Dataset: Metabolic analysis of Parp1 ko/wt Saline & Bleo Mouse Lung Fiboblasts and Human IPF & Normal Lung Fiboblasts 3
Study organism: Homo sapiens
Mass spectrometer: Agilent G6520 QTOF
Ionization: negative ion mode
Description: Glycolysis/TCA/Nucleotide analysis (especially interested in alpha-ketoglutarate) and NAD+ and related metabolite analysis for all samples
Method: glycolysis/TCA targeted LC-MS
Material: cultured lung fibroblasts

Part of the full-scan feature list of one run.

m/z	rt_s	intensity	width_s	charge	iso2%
984.983	446	6.0e2	18	-	-
232.921	446	5.6e2	8	-	-
286.102	446	5.4e2	30	-	-
909.044	446	5.2e2	8	-	-
262.060	447	8.2e2	36	-	-
113.018	447	5.8e2	11	-	-
388.816	447	5.1e2	37	-	-
174.955	448	5.3e2	10	-	-
181.005	449	6.2e2	24	-	-
293.174	449	5.9e2	20	-	-
1176.236	450	7.8e2	57	-	-
469.009	450	5.6e2	24	-	-
249.973	451	6.6e2	79	-	-
311.170	451	6.1e2	6	-	-
389.010	451	4.5e2	14	-	-
999.015	452	8.0e2	34	-	-
225.080	454	5.6e2	6	-	-
118.969	454	5.3e2	11	-	-
1015.990	454	4.5e2	23	-	-
347.010	455	7.5e2	26	-	-
271.086	455	7.4e2	40	-	-
305.244	455	6.7e2	13	-	-
387.012	455	6.2e2	13	-	-
150.935	455	5.9e2	12	-	-
232.924	456	6.9e2	33	-	-
250.042	456	5.9e2	10	-	-
339.022	456	5.2e2	19	-	-
128.994	457	6.1e2	8	-	-
603.958	458	9.6e2	118	-	-
223.023	458	9.5e2	16	-	-
357.931	458	8.6e2	44	-	-
481.962	458	8.5e2	29	-	-
884.009	458	6.7e2	20	-	-
280.973	458	5.2e2	13	-	-
756.987	458	4.5e2	25	-	-
171.100	459	7.2e2	25	-	-
305.014	460	6.4e2	7	-	-
982.406	460	4.6e2	7	-	-
265.008	460	4.5e2	10	-	-
293.177	461	6.4e2	18	-	-
116.072	461	5.8e2	21	-	-
380.991	461	5.3e2	12	-	-
201.034	461	4.9e2	7	-	-
594.962	461	4.8e2	10	-	-
94.924	461	4.8e2	10	-	-
185.154	461	4.6e2	9	-	-
449.099	462	5.6e2	58	-	-
235.179	463	9.7e2	38	-	-
298.997	463	8.6e2	7	-	-
271.082	463	7.4e2	13	-	-
305.248	463	7.1e2	15	-	-
269.246	464	5.8e2	11	-	-
271.157	464	5.2e2	14	-	-
311.167	465	5.4e2	15	-	-
151.050	466	9.6e2	7	-	-
828.987	466	8.0e2	20	-	-
345.011	466	6.6e2	12	-	-
1006.978	466	6.1e2	61	-	-
211.063	466	5.3e2	14	-	-
1036.069	466	5.1e2	5	-	-
867.008	466	4.6e2	5	-	-
1046.010	467	8.7e2	19	-	-
210.933	467	8.4e2	8	-	-
265.149	467	7.6e2	22	-	-
593.974	467	7.5e2	50	-	-
417.069	467	7.1e2	14	-	-
455.349	467	7.0e2	12	-	-
840.008	467	4.8e2	8	-	-
136.933	467	4.6e2	11	-	-
194.905	468	7.0e2	20	-	-
187.096	468	5.5e2	29	-	-
225.079	468	4.9e2	14	-	-
138.018	468	4.6e2	15	-	-
299.002	469	9.7e2	23	-	-
262.065	469	6.7e2	9	-	-
183.005	470	7.8e2	57	-	-
347.007	470	7.4e2	17	-	-
1005.013	470	5.4e2	24	-	-
177.040	471	9.2e2	39	-	-
232.921	473	7.1e2	9	-	-
469.948	473	4.5e2	6	-	-
1008.010	474	6.5e2	8	-	-
311.169	475	6.8e2	9	-	-
130.089	475	6.6e2	20	-	-
299.005	476	7.1e2	8	-	-
249.972	477	7.1e2	19	-	-
194.907	477	6.0e2	13	-	-
1176.226	478	6.2e2	14	-	-
201.038	478	5.9e2	10	-	-
340.995	478	5.6e2	16	-	-
305.246	478	4.9e2	27	-	-
174.989	479	9.0e2	32	-	-
242.215	479	5.0e2	11	-	-
223.020	480	7.3e2	29	-	-
230.985	480	6.8e2	11	-	-
250.039	480	6.6e2	33	-	-
225.080	480	5.9e2	5	-	-
293.179	480	5.8e2	13	-	-
279.230	480	5.5e2	10	-	-
347.011	481	8.5e2	17	-	-
1080.016	481	5.7e2	28	-	-
113.021	481	5.3e2	27	-	-
173.956	481	4.5e2	11	-	-
262.059	482	6.0e2	8	-	-
257.922	482	5.7e2	6	-	-
158.126	482	5.5e2	10	-	-
417.072	483	8.0e2	46	-	-
209.069	483	8.0e2	60	-	-
423.091	483	5.5e2	22	-	-
265.146	483	5.1e2	44	-	-
449.097	484	5.7e2	27	-	-
199.169	485	7.4e2	56	-	-
709.941	485	5.8e2	5	-	-
387.014	485	5.2e2	12	-	-
171.101	486	6.8e2	15	-	-
194.904	486	5.3e2	14	-	-
312.906	487	7.7e2	44	-	-
365.027	487	6.5e2	23	-	-
347.087	487	5.5e2	12	-	-
223.019	488	8.7e2	28	-	-
286.105	488	5.6e2	17	-	-
427.314	488	5.3e2	15	-	-
116.075	489	5.8e2	6	-	-
989.016	489	4.8e2	8	-	-
449.092	490	5.1e2	9	-	-
211.062	491	5.6e2	10	-	-
982.392	491	5.5e2	14	-	-
325.020	491	5.0e2	15	-	-
332.920	491	4.5e2	15	-	-
209.066	491	4.5e2	7	-	-
968.995	492	7.3e2	32	-	-
311.164	492	6.4e2	16	-	-
232.922	492	6.4e2	18	-	-
365.032	492	5.2e2	8	-	-
199.169	493	6.8e2	20	-	-
269.249	494	6.0e2	10	-	-
332.916	494	5.9e2	18	-	-
339.026	494	5.7e2	11	-	-
259.921	494	5.6e2	8	-	-
194.907	494	5.1e2	19	-	-
187.097	494	5.1e2	8	-	-
235.180	495	1.0e3	20	-	-
347.007	495	7.1e2	14	-	-
181.003	495	6.2e2	15	-	-
884.003	495	6.1e2	59	-	-
387.016	495	5.9e2	8	-	-
152.932	495	5.2e2	18	-	-
989.003	495	4.7e2	10	-	-
192.956	496	6.4e2	13	-	-
225.080	496	5.8e2	15	-	-
303.230	496	5.1e2	18	-	-
136.934	496	4.6e2	9	-	-
232.927	497	7.2e2	17	-	-
994.021	497	4.6e2	6	-	-
435.077	498	9.8e2	6	-	-
299.001	498	7.4e2	22	-	-
138.018	498	5.4e2	22	-	-
257.925	498	5.2e2	13	-	-
150.933	498	5.1e2	25	-	-
116.071	499	5.7e2	50	-	-
715.965	499	5.1e2	9	-	-
305.020	501	9.8e2	31	-	-
130.084	501	6.8e2	5	-	-
271.082	501	6.7e2	12	-	-
280.976	501	5.2e2	17	-	-
225.075	501	5.1e2	9	-	-
282.251	501	4.5e2	23	-	-
230.985	501	4.4e2	9	-	-
897.020	502	8.6e2	39	-	-
269.245	503	9.7e2	51	-	-
345.085	503	6.7e2	21	-	-
250.036	503	5.8e2	21	-	-
858.976	503	5.2e2	11	-	-
1034.982	503	5.1e2	7	-	-
271.156	503	5.1e2	18	-	-
449.099	504	5.6e2	30	-	-
174.990	505	9.5e2	55	-	-
293.177	505	7.3e2	15	-	-
413.297	505	5.9e2	10	-	-
423.094	506	4.9e2	20	-	-
788.540	506	4.6e2	9	-	-
299.006	507	7.6e2	8	-	-
249.973	507	7.0e2	23	-	-
211.058	507	4.5e2	8	-	-
271.087	509	6.3e2	5	-	-
1036.061	510	4.4e2	13	-	-
225.085	511	6.0e2	9	-	-
279.230	511	5.8e2	30	-	-
197.806	511	4.5e2	12	-	-
311.167	512	7.3e2	45	-	-
262.063	512	6.7e2	16	-	-
279.233	512	6.6e2	34	-	-
469.942	512	6.3e2	45	-	-
113.022	512	6.3e2	13	-	-
593.976	512	5.1e2	26	-	-
984.985	512	5.0e2	9	-	-
286.106	512	4.8e2	13	-	-
867.997	512	4.6e2	10	-	-
199.168	513	7.2e2	16	-	-
994.029	513	5.3e2	23	-	-
